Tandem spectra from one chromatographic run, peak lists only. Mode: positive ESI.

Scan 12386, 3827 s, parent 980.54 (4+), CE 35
Very strong: m/z 1996.017; 1993.981; 1986.641; 1984.845; 1950.701; 1942.808
Strong: m/z 1997.357; 1978.062; 1975.195; 1963.070; 1962.280; 1882.136; 1880.089; 1835.022

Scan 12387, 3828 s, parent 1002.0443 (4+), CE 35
Very strong: m/z 1998.867; 1936.404
Strong: m/z 1997.682; 1989.445; 1978.850; 1977.710; 1972.493; 1957.974; 1951.586; 1927.244
Medium: m/z 1990.742; 1982.125; 1980.891; 1820.186

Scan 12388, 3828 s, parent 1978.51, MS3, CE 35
Very strong: m/z 1973.941; 1961.122
Medium: m/z 1975.376; 1972.340; 1952.776; 1937.405; 1893.214; 1887.312; 1876.351
Weak: m/z 1965.567; 1957.039; 1953.731; 1939.485; 1930.909

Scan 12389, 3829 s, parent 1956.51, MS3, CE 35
Very strong: m/z 1846.245; 1822.303
Strong: m/z 1917.332
Medium: m/z 1951.941; 1951.045; 1945.972; 1940.211; 1930.753; 1909.896; 1882.020; 1872.220; 1861.973
Weak: m/z 1922.584; 1891.618

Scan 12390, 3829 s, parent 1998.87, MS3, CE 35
Very strong: m/z 1919.874
Strong: m/z 1996.466; 1995.644; 1986.995; 1982.493; 1979.208; 1949.760
Medium: m/z 1987.663; 1985.421; 1955.500; 1944.660; 1943.675; 1942.489; 1914.954

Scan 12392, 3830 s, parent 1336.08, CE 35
Very strong: m/z 1315.918; 1185.298; 1032.456; 996.596; 772.461
Strong: m/z 1309.967; 1308.302; 1293.809; 1237.713; 1184.612; 1050.234; 859.354; 729.188; 603.105

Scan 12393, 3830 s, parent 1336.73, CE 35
Very strong: m/z 1319.152; 1318.113; 1268.111; 1196.163; 1033.663; 1032.667
Strong: m/z 1312.076; 1303.526; 1299.753; 1261.179; 1259.264; 1253.053; 1182.793; 1089.069

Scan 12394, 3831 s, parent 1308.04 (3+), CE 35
Very strong: m/z 1995.909
Strong: m/z 1984.112; 1980.334; 1973.542
Medium: m/z 1993.365; 1975.690; 1968.416; 1965.323; 1959.522; 1946.009; 1939.925; 1925.150; 1878.262; 1814.373

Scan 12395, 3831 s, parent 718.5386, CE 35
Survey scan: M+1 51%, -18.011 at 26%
Very strong: m/z 577.536

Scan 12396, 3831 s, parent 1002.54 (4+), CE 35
Very strong: m/z 1969.774; 1894.721
Strong: m/z 1999.384; 1989.905; 1974.025; 1968.249; 1955.752; 1910.722; 1908.235
Medium: m/z 1984.568; 1956.934; 1920.167; 1900.149; 1032.581

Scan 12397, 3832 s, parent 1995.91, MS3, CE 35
Very strong: m/z 1932.226
Strong: m/z 1989.393; 1971.745; 1964.047
Medium: m/z 1992.947; 1982.713; 1978.359; 1973.923; 1967.004; 1953.469; 1861.392
Weak: m/z 1979.720; 1968.242; 1838.486

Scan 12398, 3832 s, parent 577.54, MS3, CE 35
Very strong: m/z 503.592; 350.810; 265.328; 247.194
Medium: m/z 339.326

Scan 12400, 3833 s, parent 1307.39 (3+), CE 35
Very strong: m/z 1976.944; 1880.073
Strong: m/z 1964.211; 1861.745; 1852.751
Medium: m/z 1989.990; 1988.506; 1985.121; 1932.214; 1927.391; 1917.652; 1900.177
Weak: m/z 1913.392; 1493.700

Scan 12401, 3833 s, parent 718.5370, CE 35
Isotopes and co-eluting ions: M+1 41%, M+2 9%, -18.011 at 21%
Very strong: m/z 577.547
Weak: m/z 597.507; 560.451

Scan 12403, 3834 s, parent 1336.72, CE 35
Very strong: m/z 1318.177
Strong: m/z 1033.644; 442.344
Medium: m/z 1306.037; 1131.832; 1032.953; 821.565

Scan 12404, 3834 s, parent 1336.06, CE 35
Very strong: m/z 1308.855; 1224.231; 1059.798; 1050.812; 1015.927; 527.483

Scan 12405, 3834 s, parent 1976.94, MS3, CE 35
Very strong: m/z 1891.142
Strong: m/z 1970.507; 1942.654
Medium: m/z 1973.957; 1950.971; 1937.644; 1932.089; 1927.452; 1915.207; 1911.980; 1907.866; 1899.287; 1897.217; 1882.659

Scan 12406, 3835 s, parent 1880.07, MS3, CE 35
Very strong: m/z 1865.674; 1828.530
Strong: m/z 1868.623; 1859.609; 1659.304
Medium: m/z 1856.006; 1853.872; 1827.871; 1796.497; 1789.406; 1733.683; 1667.972; 1314.415; 1157.791

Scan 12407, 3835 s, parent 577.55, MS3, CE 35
Very strong: m/z 552.463; 336.346; 265.219; 239.137; 152.288
Strong: m/z 238.525; 205.136

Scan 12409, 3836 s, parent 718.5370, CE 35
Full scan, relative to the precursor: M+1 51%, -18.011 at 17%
Very strong: m/z 577.545
Weak: m/z 709.916; 673.300; 662.733; 575.891

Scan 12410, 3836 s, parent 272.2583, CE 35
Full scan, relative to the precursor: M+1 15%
Very strong: m/z 254.247

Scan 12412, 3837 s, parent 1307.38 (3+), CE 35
Very strong: m/z 1975.431; 1968.318
Strong: m/z 1998.741; 1990.511
Medium: m/z 1994.080; 1993.130; 1991.641; 1958.881; 1957.266; 1952.266; 1918.075; 1909.922; 1896.935; 1854.126

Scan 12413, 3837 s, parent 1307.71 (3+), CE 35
Very strong: m/z 1997.626
Strong: m/z 1975.984; 1910.255
Medium: m/z 1994.065; 1991.722; 1990.868; 1988.098; 1972.439; 1969.413; 1966.339; 1946.670; 1942.465; 1930.634; 1853.715

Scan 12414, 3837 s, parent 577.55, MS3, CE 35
Very strong: m/z 503.651; 265.397
Strong: m/z 247.283; 239.138
Medium: m/z 358.245; 264.738; 221.369

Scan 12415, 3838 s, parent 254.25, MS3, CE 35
Very strong: m/z 236.241; 224.206
Strong: m/z 237.177
Medium: m/z 226.323; 183.007; 121.023; 93.062
Weak: m/z 219.260; 165.165; 148.915; 135.109; 111.125; 96.708; 95.068

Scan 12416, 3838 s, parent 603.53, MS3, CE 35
Very strong: m/z 265.384
Medium: m/z 511.764; 339.769; 247.174; 221.100
Weak: m/z 323.637; 321.325

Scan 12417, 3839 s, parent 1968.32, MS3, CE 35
Very strong: m/z 1936.190; 1926.746
Strong: m/z 1922.429; 1778.077
Medium: m/z 1960.153; 1949.298; 1945.501; 1934.753; 1901.376; 1871.822; 1860.848
Weak: m/z 1960.974; 1939.769; 1925.919

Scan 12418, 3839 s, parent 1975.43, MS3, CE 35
Very strong: m/z 1967.785
Strong: m/z 1973.844
Medium: m/z 1975.452; 1953.587; 1951.988; 1948.844; 1944.530; 1943.367; 1921.471; 1905.645; 1879.858; 1869.926
Weak: m/z 1935.626; 1819.181

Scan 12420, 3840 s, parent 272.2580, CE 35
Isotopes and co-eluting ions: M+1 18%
Very strong: m/z 254.230

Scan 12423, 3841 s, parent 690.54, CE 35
Very strong: m/z 549.544
Medium: m/z 672.393; 655.993; 654.031; 638.179; 616.491; 613.161; 573.697; 571.237; 519.479; 516.463; 478.415
Weak: m/z 590.104; 471.062

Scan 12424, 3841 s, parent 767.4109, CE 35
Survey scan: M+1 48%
Very strong: m/z 723.520
Medium: m/z 705.569; 695.554

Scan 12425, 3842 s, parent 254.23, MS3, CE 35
Very strong: m/z 236.204; 224.256
Medium: m/z 237.164; 182.937; 135.063; 121.016
Weak: m/z 226.417; 219.297; 109.061; 106.957; 95.065; 93.060

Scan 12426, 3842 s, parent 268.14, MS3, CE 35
Very strong: m/z 212.060
Weak: m/z 252.108

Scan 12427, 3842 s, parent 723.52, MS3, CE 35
Very strong: m/z 705.605; 411.363
Strong: m/z 576.482; 558.391
Medium: m/z 541.909; 524.717; 516.160; 452.273; 351.365; 244.361
Weak: m/z 530.314; 394.258

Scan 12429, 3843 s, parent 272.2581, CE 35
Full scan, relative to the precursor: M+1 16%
Very strong: m/z 254.264

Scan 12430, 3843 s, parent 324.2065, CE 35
Very strong: m/z 268.172
Weak: m/z 212.193

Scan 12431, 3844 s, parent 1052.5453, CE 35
Very strong: m/z 735.347
Strong: m/z 887.600; 806.440
Medium: m/z 1034.673; 1033.081; 1031.710; 1028.965; 788.276; 570.516; 491.378
Weak: m/z 643.302; 562.409; 547.744; 425.491

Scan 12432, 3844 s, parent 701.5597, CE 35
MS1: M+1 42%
Very strong: m/z 364.195
Strong: m/z 684.507; 683.439; 672.758; 365.390; 337.323
Medium: m/z 692.452; 647.493; 643.597; 626.740; 532.557; 474.359; 471.414; 338.384

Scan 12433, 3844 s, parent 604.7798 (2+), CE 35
Very strong: m/z 1043.336; 806.383; 403.136
Strong: m/z 735.437; 474.062; 375.220
Medium: m/z 944.378; 762.132; 664.588; 593.519; 586.550; 549.775; 518.186; 513.417

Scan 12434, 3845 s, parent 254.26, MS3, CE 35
Very strong: m/z 236.265; 224.247
Strong: m/z 237.158
Medium: m/z 226.301; 182.989; 149.027; 135.195; 120.790; 97.090; 94.942
Weak: m/z 193.059; 150.769; 109.095; 99.943

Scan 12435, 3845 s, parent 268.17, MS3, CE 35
Very strong: m/z 212.033
Medium: m/z 252.166

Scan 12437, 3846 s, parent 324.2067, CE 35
Very strong: m/z 268.161

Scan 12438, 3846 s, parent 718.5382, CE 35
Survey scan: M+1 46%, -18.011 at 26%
Very strong: m/z 578.618; 577.506
Medium: m/z 601.670
Weak: m/z 701.489; 680.898; 612.270; 606.371; 599.373; 531.546

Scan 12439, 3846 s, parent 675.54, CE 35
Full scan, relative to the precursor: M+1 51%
Very strong: m/z 666.112; 657.463; 637.568; 623.881
Strong: m/z 667.610; 640.210; 609.358; 581.610; 568.861; 555.222; 510.319; 509.447; 501.551; 306.834

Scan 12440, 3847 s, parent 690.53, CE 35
Very strong: m/z 549.495
Strong: m/z 640.277
Medium: m/z 671.916; 617.207; 577.542; 573.531; 544.398; 534.507; 471.991; 464.101; 246.904
Weak: m/z 669.333; 475.395; 185.937

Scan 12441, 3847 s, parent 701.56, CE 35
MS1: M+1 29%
Very strong: m/z 580.273; 364.420
Strong: m/z 602.527; 365.301; 362.380; 337.281
Medium: m/z 648.102; 497.055; 446.286; 439.147; 347.207; 296.046
Weak: m/z 508.120; 288.357

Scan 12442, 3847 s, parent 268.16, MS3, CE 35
Very strong: m/z 212.124
Medium: m/z 252.161

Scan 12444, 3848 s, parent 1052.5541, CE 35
Very strong: m/z 887.503; 735.417
Strong: m/z 806.426
Medium: m/z 1034.595; 788.462; 641.593; 570.403; 562.292; 491.262
Weak: m/z 921.664; 920.749; 717.498; 552.443; 326.279

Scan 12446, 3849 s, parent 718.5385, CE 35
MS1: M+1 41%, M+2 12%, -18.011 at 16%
Very strong: m/z 578.647; 577.629
Weak: m/z 701.105; 613.923; 500.450; 443.415

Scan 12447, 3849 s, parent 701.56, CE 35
Very strong: m/z 364.328
Strong: m/z 683.421; 365.424
Medium: m/z 682.346; 663.469; 636.833; 636.004; 631.390; 594.090; 568.156; 555.426; 536.121; 337.348; 326.360

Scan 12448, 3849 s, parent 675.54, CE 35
Very strong: m/z 658.461; 657.351; 646.776; 644.943; 643.499; 588.502
Strong: m/z 626.719; 584.230; 558.431; 512.285; 281.173
Medium: m/z 666.167; 641.541; 375.296

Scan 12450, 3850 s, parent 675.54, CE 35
Very strong: m/z 649.886
Strong: m/z 657.623; 550.216; 380.774
Medium: m/z 392.106; 374.253; 265.251; 257.815

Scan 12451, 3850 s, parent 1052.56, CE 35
Very strong: m/z 887.532; 735.464
Strong: m/z 806.563; 788.493; 570.273
Medium: m/z 1034.326; 725.506; 602.069; 562.280; 491.401; 425.222
Weak: m/z 805.898; 717.307; 641.534

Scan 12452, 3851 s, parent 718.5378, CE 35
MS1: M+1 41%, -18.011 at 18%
Very strong: m/z 578.555; 577.487
Weak: m/z 693.152; 664.611; 621.014; 607.320; 574.056

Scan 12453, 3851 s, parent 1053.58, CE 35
Very strong: m/z 888.483; 736.473; 735.390
Strong: m/z 807.372; 570.282
Medium: m/z 940.519; 931.401; 913.990; 806.440; 789.449; 788.230; 718.295; 571.370; 492.300

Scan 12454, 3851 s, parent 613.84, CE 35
Very strong: m/z 596.415
Strong: m/z 564.777; 531.450; 517.305; 326.208
Medium: m/z 597.034; 525.359; 491.528; 428.103; 321.697

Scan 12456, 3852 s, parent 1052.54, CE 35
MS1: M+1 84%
Very strong: m/z 887.516; 735.451
Strong: m/z 806.479
Medium: m/z 1036.246; 1030.211; 987.104; 570.277; 491.292
Weak: m/z 1034.522; 788.255; 770.310; 659.663; 625.379; 562.060

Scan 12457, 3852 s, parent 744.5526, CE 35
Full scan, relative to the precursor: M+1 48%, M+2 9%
Very strong: m/z 604.753; 604.056
Medium: m/z 727.976; 717.110; 716.143; 594.443; 557.985; 309.296
Weak: m/z 735.577; 674.333; 662.954; 624.999; 582.739; 462.179

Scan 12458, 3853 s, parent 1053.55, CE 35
Very strong: m/z 888.420; 736.449; 735.372
Strong: m/z 887.420; 807.418; 789.449
Medium: m/z 977.996; 806.500; 788.375; 571.549; 570.291; 562.482; 492.205; 491.194

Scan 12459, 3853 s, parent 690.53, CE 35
Very strong: m/z 549.563
Strong: m/z 672.396; 654.347
Medium: m/z 667.326; 649.369; 647.544; 644.002; 632.632; 625.456; 576.960; 559.212; 543.674; 337.374; 325.901

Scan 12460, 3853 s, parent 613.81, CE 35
Very strong: m/z 596.564; 540.679; 492.037
Strong: m/z 582.637; 577.416; 568.835; 554.576; 531.062; 469.765; 368.093
Medium: m/z 595.722; 450.696; 421.256; 397.468

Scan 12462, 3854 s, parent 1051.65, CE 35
Very strong: m/z 975.414; 927.837
Strong: m/z 1023.585; 977.648; 911.381; 889.994; 873.227; 810.910; 743.045; 326.338
Medium: m/z 1029.615; 960.170; 922.250; 578.945

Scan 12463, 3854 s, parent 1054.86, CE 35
Very strong: m/z 939.158; 736.760
Strong: m/z 1012.303; 995.837; 956.598; 941.046; 889.413; 808.505; 735.336
Medium: m/z 957.387; 882.634; 807.457; 737.650; 441.342

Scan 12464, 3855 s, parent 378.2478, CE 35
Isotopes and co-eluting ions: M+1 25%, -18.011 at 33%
Very strong: m/z 360.954; 359.855; 342.930
Strong: m/z 370.348; 355.778; 329.355; 321.319; 314.900; 216.016; 214.757; 194.934; 153.035; 123.038
Medium: m/z 161.183

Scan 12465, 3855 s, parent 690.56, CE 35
Very strong: m/z 549.630
Strong: m/z 672.244
Medium: m/z 662.398; 653.692; 558.991; 502.294; 454.411
Weak: m/z 649.554; 510.343; 383.361; 369.060

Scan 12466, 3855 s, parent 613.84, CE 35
Very strong: m/z 595.379; 466.448; 328.788; 243.271
Strong: m/z 596.211; 594.655; 554.437; 552.949; 532.774; 529.870; 439.129; 436.028; 367.026; 250.201

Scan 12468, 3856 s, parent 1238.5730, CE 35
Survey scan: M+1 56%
Very strong: m/z 1220.353; 931.245
Strong: m/z 1210.793; 1189.050; 1181.968; 624.292; 606.408; 579.299; 462.319
Medium: m/z 1221.029; 691.593; 597.081; 576.512; 444.344

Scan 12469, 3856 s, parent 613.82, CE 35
Very strong: m/z 595.846
Strong: m/z 585.748; 577.661; 574.525; 550.060; 479.773; 384.381
Medium: m/z 604.306; 573.320; 539.256; 529.067; 515.265; 512.092; 413.372

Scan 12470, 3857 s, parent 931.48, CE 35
Very strong: m/z 913.526; 444.379
Strong: m/z 901.953; 624.386; 606.442; 488.578; 406.664; 342.250
Medium: m/z 859.355; 842.050; 732.115; 588.319; 426.239; 308.294

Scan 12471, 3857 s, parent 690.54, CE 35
Very strong: m/z 549.344
Medium: m/z 654.412; 627.029; 623.317; 362.169; 326.860

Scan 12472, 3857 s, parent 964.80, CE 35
Very strong: m/z 947.484; 918.292; 817.189; 785.109; 733.733
Strong: m/z 955.490; 942.155; 937.078; 899.864; 872.575; 662.484; 441.293
Medium: m/z 908.382; 447.102

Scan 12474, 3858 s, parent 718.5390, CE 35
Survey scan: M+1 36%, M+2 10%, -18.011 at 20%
Very strong: m/z 577.534
Medium: m/z 687.995; 576.849
Weak: m/z 700.340; 681.915; 656.775; 646.093; 617.070

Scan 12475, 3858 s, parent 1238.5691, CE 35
Very strong: m/z 931.203; 624.464
Strong: m/z 1142.035; 606.549
Medium: m/z 1222.255; 1220.859; 1209.918; 1154.693; 1012.812; 959.780; 759.008; 597.436; 551.014; 408.184

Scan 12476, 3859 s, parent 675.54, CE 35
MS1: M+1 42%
Very strong: m/z 659.362; 658.372; 657.203; 639.057; 632.522; 624.044; 550.131; 481.269; 455.229; 351.036
Strong: m/z 647.614; 514.921; 431.021; 336.275

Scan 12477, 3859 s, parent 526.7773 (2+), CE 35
Very strong: m/z 887.477; 562.190; 491.376
Strong: m/z 788.427; 735.259; 582.551; 509.292; 508.209; 495.702; 469.518; 444.185
Medium: m/z 809.462; 471.178; 165.957

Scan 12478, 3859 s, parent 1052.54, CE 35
Very strong: m/z 887.456; 735.475
Strong: m/z 806.507; 491.294
Medium: m/z 987.350; 788.300; 570.411; 534.439
Weak: m/z 1034.640; 921.107; 869.474; 859.585; 542.237; 473.297

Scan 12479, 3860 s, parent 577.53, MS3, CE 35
Very strong: m/z 321.376; 265.309; 179.324
Strong: m/z 503.486; 267.175; 239.109

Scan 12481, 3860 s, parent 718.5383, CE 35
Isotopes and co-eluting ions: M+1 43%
Very strong: m/z 577.618
Medium: m/z 661.770; 605.390
Weak: m/z 668.550; 652.769; 618.053; 324.988

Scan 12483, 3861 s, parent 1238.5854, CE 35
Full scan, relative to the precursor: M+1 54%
Very strong: m/z 931.453; 579.269
Strong: m/z 1220.317; 1196.960; 1120.983; 913.189; 624.347; 444.338
Medium: m/z 1184.433; 1039.403; 909.732; 860.985; 852.930; 561.392

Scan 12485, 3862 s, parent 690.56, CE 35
Very strong: m/z 549.533
Medium: m/z 672.715; 667.432; 654.949; 599.929; 270.244
Weak: m/z 678.744; 673.561; 644.703; 559.238; 555.784; 523.438; 428.525; 313.136

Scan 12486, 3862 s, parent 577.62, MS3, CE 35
Very strong: m/z 265.206
Strong: m/z 238.872; 191.323
Medium: m/z 485.721; 431.572; 391.379; 321.782; 220.902; 159.529
Weak: m/z 295.548

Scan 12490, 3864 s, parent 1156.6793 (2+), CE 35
Very strong: m/z 1981.488; 1980.139; 1894.154
Strong: m/z 1994.172; 1987.019; 1982.906; 1953.728
Medium: m/z 1972.052; 1961.199; 1939.671; 1903.932; 1214.479; 1069.805
Weak: m/z 1962.153

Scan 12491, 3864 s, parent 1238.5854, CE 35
Very strong: m/z 1220.736; 931.421; 624.547
Strong: m/z 1202.425; 1194.869; 895.538; 579.407
Medium: m/z 1197.857; 921.339; 903.775; 615.362; 597.400; 578.703; 528.140

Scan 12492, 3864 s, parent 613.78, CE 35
Very strong: m/z 596.515; 565.932
Strong: m/z 599.781; 594.262; 571.955; 570.371; 555.977; 548.931; 525.205; 514.346; 492.326; 421.237; 313.106; 269.272

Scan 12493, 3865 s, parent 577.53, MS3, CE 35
Very strong: m/z 265.282
Strong: m/z 503.424; 189.734
Medium: m/z 444.225; 403.501; 321.362; 297.163; 247.261; 239.325; 215.548; 209.163
Weak: m/z 264.246

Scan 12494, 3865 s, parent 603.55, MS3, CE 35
Very strong: m/z 265.260
Strong: m/z 339.441; 321.306; 247.301
Medium: m/z 323.385

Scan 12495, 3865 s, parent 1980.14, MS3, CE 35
Very strong: m/z 1977.328; 1974.124; 1972.279; 1955.599; 1949.645; 1937.024
Strong: m/z 1945.371; 1919.516; 1896.191
Medium: m/z 1942.028; 1931.415; 1912.544; 1903.606; 1896.892

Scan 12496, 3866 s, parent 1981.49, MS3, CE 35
Very strong: m/z 1978.368; 1905.461
Strong: m/z 1944.857; 1942.290; 1934.940; 1917.895
Medium: m/z 1979.511; 1968.048; 1939.343; 1930.594; 1928.850; 1885.905; 1872.462; 1843.921

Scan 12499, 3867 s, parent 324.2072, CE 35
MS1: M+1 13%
Very strong: m/z 268.209

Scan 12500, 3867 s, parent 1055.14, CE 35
Very strong: m/z 1020.709; 996.270; 815.397; 737.230
Strong: m/z 1013.914; 998.162; 899.665; 889.166; 843.430; 807.576; 735.393
Medium: m/z 902.213; 897.832; 493.222

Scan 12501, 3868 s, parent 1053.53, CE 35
Very strong: m/z 888.430; 736.365
Strong: m/z 807.456; 735.470
Medium: m/z 983.899; 887.597; 870.905; 806.303; 788.918; 696.559; 643.260; 545.483; 492.495; 478.488

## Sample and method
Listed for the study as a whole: food metagenome, blank sample
Instrument: LTQ-FT (Thermo Fisher Scientific)
Sample: food: Cheeses (processed); organism: food metagenome
Title: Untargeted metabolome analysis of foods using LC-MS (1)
